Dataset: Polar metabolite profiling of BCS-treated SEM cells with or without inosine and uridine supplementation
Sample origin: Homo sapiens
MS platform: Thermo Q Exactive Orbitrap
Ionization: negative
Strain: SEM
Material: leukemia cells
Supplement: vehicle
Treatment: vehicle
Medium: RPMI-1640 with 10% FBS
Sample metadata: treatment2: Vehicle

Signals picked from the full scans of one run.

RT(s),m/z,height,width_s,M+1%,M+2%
916,228.161,2.7e4,17,-,-
916,333.010,2.2e4,33,-,-
916,321.001,2.1e4,88,-,-
916,395.172,2.0e4,23,-,-
916,230.986,1.9e4,9,-,-
916,277.144,1.9e4,19,-,-
916,174.938,1.9e4,13,-,-
918,111.010,3.9e5,33,-,-
918,276.932,3.1e4,185,-,-
918,341.109,2.2e4,79,-,-
918,215.003,2.1e4,12,-,-
918,394.755,2.0e4,28,-,-
918,354.878,2.0e4,17,-,-
918,94.956,1.8e4,12,-,-
918,257.030,1.7e4,6,-,-
920,124.004,2.2e4,9,-,-
920,130.089,2.1e4,62,-,-
921,87.009,3.2e5,51,-,-
921,150.003,1.8e4,7,-,-
922,112.989,1.9e5,9,-,-
922,335.008,9.4e4,27,-,-
922,394.943,4.9e4,12,-,-
922,272.991,2.1e4,18,-,-
922,216.993,2.0e4,16,-,-
923,175.018,4.4e4,32,-,-
923,125.901,2.6e4,12,-,-
923,94.977,2.4e4,12,-,-
923,174.948,1.8e4,19,-,-
925,128.037,5.8e5,16,-,-
925,141.003,1.4e5,18,-,-
925,398.967,2.5e4,18,-,-
925,199.955,2.3e4,32,-,-
925,239.020,2.1e4,30,-,-
925,494.861,2.1e4,13,-,-
925,199.098,2.0e4,11,-,-
925,299.913,1.7e4,9,-,-
925,132.032,1.5e4,9,-,-
926,145.015,4.1e5,10,-,-
926,237.004,3.2e4,12,-,-
926,389.047,2.3e4,7,-,-
